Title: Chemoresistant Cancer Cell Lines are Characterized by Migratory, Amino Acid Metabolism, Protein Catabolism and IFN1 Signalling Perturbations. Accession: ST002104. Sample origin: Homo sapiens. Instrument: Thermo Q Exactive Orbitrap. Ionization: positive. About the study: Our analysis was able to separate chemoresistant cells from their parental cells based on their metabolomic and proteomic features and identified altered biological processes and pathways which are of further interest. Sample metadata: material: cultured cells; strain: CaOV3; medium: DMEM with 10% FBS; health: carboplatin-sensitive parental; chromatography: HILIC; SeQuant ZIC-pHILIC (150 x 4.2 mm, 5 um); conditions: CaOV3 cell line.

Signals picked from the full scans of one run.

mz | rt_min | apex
146.165 | 21.05 | 1.3e6
344.185 | 21.06 | 1.8e6
155.079 | 21.06 | 1.6e6
177.087 | 21.08 | 1.5e6
97.991 | 21.19 | 1.8e6
97.992 | 21.28 | 1.6e6
188.139 | 21.29 | 3.1e6
144.102 | 21.34 | 1.3e6
189.135 | 21.59 | 6.0e6
710.220 | 21.61 | 1.2e6
618.072 | 21.61 | 1.1e6
147.136 | 21.67 | 4.6e6
147.094 | 21.67 | 4.6e6
184.073 | 21.67 | 4.5e6
130.105 | 21.67 | 1.4e6
130.071 | 21.67 | 1.0e6
710.363 | 21.67 | 9.7e5
147.122 | 21.68 | 4.6e6
315.200 | 21.68 | 2.0e6
709.934 | 21.68 | 1.9e6
147.067 | 21.70 | 1.9e6
331.165 | 21.70 | 1.5e6
477.271 | 21.71 | 1.4e6
617.948 | 21.71 | 1.1e6
355.132 | 21.71 | 1.0e6
358.200 | 21.73 | 7.2e6
169.095 | 21.73 | 7.1e6
621.318 | 21.73 | 1.4e6
250.052 | 21.73 | 1.0e6
129.102 | 21.74 | 7.3e6
155.127 | 21.74 | 2.6e6
710.078 | 21.74 | 1.8e6
226.086 | 21.74 | 1.5e6
827.920 | 21.74 | 1.1e6
148.110 | 21.76 | 5.3e6
147.160 | 21.76 | 1.8e6
147.157 | 21.78 | 1.4e6
828.254 | 21.79 | 1.1e6
621.193 | 21.79 | 1.1e6
147.070 | 21.79 | 9.5e5
147.097 | 21.84 | 1.3e6
147.133 | 21.90 | 1.4e6
234.077 | 22.01 | 1.5e6
97.992 | 22.71 | 1.5e6
175.098 | 22.79 | 2.9e6
709.934 | 22.80 | 1.0e6
116.071 | 22.83 | 2.4e6
175.062 | 22.83 | 1.1e6
350.233 | 22.85 | 1.1e6
175.135 | 22.86 | 4.8e6
387.209 | 22.88 | 1.0e6
621.317 | 22.88 | 9.5e5
349.230 | 22.89 | 6.9e6
175.089 | 22.89 | 1.9e6
185.127 | 22.93 | 6.5e6
130.098 | 22.93 | 2.8e6
176.116 | 22.94 | 7.2e6
386.207 | 22.94 | 5.5e6
175.139 | 22.96 | 2.5e6
197.101 | 22.96 | 2.5e6
254.092 | 22.96 | 1.1e6
175.107 | 22.97 | 4.3e6
158.093 | 22.97 | 4.1e6
175.085 | 22.97 | 1.1e6
371.212 | 22.97 | 1.0e6
175.145 | 22.99 | 2.8e6
175.180 | 22.99 | 1.7e6
175.094 | 23.00 | 2.7e6
97.991 | 23.03 | 1.6e6
175.055 | 23.05 | 1.1e6
621.192 | 23.08 | 9.3e5
710.220 | 23.09 | 1.1e6
97.991 | 23.51 | 1.6e6
97.992 | 23.66 | 1.6e6
97.992 | 23.78 | 1.6e6
212.087 | 23.83 | 1.5e6
212.087 | 24.03 | 1.7e6
97.992 | 24.11 | 1.4e6
97.991 | 24.20 | 1.5e6
97.991 | 24.27 | 1.5e6
212.087 | 24.36 | 1.7e6
97.992 | 24.39 | 1.6e6
212.087 | 24.61 | 2.0e6
97.992 | 24.64 | 1.5e6
97.992 | 24.83 | 1.9e6
212.087 | 25.01 | 2.2e6
167.143 | 25.16 | 1.6e6
97.992 | 25.26 | 1.6e6
97.992 | 25.49 | 1.5e6
220.191 | 25.54 | 3.7e6
203.164 | 25.54 | 2.2e6
123.955 | 25.65 | 1.2e6
121.958 | 25.67 | 2.1e6
97.992 | 25.79 | 1.6e6
185.154 | 25.89 | 2.8e6
212.087 | 26.22 | 1.7e6
97.992 | 26.47 | 1.9e6
234.077 | 26.92 | 1.9e6
343.145 | 26.92 | 1.3e6
171.113 | 26.99 | 2.8e6
209.915 | 26.99 | 2.0e6
298.848 | 26.99 | 1.1e6
269.976 | 26.99 | 1.0e6
161.096 | 26.99 | 1.0e6
123.964 | 27.01 | 1.7e6
211.913 | 27.01 | 1.6e6
156.077 | 27.01 | 1.6e6
300.846 | 27.01 | 1.5e6
417.775 | 27.01 | 1.1e6
283.818 | 27.01 | 1.0e6
168.065 | 27.01 | 9.3e5
210.899 | 27.03 | 3.0e6
212.897 | 27.03 | 2.6e6
194.886 | 27.03 | 1.9e6
189.881 | 27.03 | 1.7e6
415.777 | 27.04 | 3.8e6
187.883 | 27.04 | 1.9e6
192.888 | 27.04 | 1.9e6
130.050 | 27.04 | 1.5e6
413.778 | 27.06 | 5.6e6
349.265 | 27.06 | 3.0e6
219.899 | 27.06 | 2.9e6
221.897 | 27.06 | 2.5e6
502.711 | 27.06 | 2.2e6
176.962 | 27.06 | 1.5e6
310.830 | 27.06 | 1.4e6
391.960 | 27.06 | 1.3e6
308.832 | 27.06 | 1.1e6
313.983 | 27.07 | 4.7e6
194.118 | 27.07 | 1.2e6
312.987 | 27.07 | 1.2e6
500.713 | 27.07 | 1.1e6
328.842 | 27.07 | 1.1e6
593.642 | 27.07 | 9.6e5
158.154 | 27.16 | 3.1e6
149.023 | 27.16 | 1.9e6
278.212 | 27.16 | 1.3e6
119.040 | 27.16 | 1.2e6
260.222 | 27.16 | 1.2e6
304.248 | 27.16 | 1.1e6
294.206 | 27.16 | 9.5e5
279.159 | 27.18 | 5.1e6
327.008 | 27.18 | 1.8e6
316.285 | 27.18 | 1.7e6
239.128 | 27.19 | 2.7e6
163.075 | 27.19 | 1.8e6
360.181 | 27.19 | 1.7e6
343.154 | 27.19 | 1.2e6
497.338 | 27.21 | 1.3e6
353.207 | 27.27 | 9.3e5
232.191 | 27.30 | 2.2e6
222.185 | 27.30 | 1.7e6
411.780 | 27.32 | 3.2e6
340.303 | 27.33 | 1.4e6
323.850 | 27.33 | 9.3e5
329.005 | 27.35 | 2.2e6
331.202 | 27.35 | 9.3e5
227.145 | 27.36 | 1.1e6
172.133 | 27.36 | 9.2e5
453.240 | 27.38 | 1.8e6
215.175 | 27.38 | 1.5e6
227.138 | 27.38 | 1.3e6
393.311 | 27.39 | 2.0e6
196.170 | 27.39 | 1.1e6
114.091 | 27.41 | 1.1e6
200.201 | 27.41 | 9.9e5
143.040 | 27.42 | 1.6e6
100.112 | 27.42 | 1.6e6
453.258 | 27.42 | 1.5e6
222.149 | 27.42 | 1.3e6
249.206 | 27.42 | 1.3e6
113.335 | 27.44 | 2.0e6
475.326 | 27.45 | 4.0e6
227.199 | 27.45 | 2.1e6
473.379 | 27.45 | 1.6e6
138.091 | 27.45 | 1.0e6
453.410 | 27.47 | 3.5e6
383.217 | 27.48 | 3.6e6
453.589 | 27.51 | 1.0e6
400.244 | 27.53 | 4.0e6
461.857 | 27.53 | 1.7e6
476.329 | 27.54 | 1.3e6
498.401 | 27.56 | 5.8e6
209.165 | 27.56 | 2.5e6
416.267 | 27.56 | 1.1e6
227.152 | 27.57 | 1.7e6
724.569 | 27.59 | 2.3e6
679.632 | 27.59 | 1.7e6
462.852 | 27.59 | 1.5e6
453.449 | 27.60 | 1.6e6
122.097 | 27.62 | 1.2e6
113.071 | 27.62 | 1.2e6
454.848 | 27.62 | 9.3e5
351.752 | 27.63 | 1.6e6
343.306 | 27.63 | 1.1e6
462.351 | 27.65 | 2.4e6
725.572 | 27.65 | 1.2e6
702.496 | 27.66 | 2.6e6
272.233 | 27.68 | 3.7e6
195.123 | 27.68 | 1.1e6
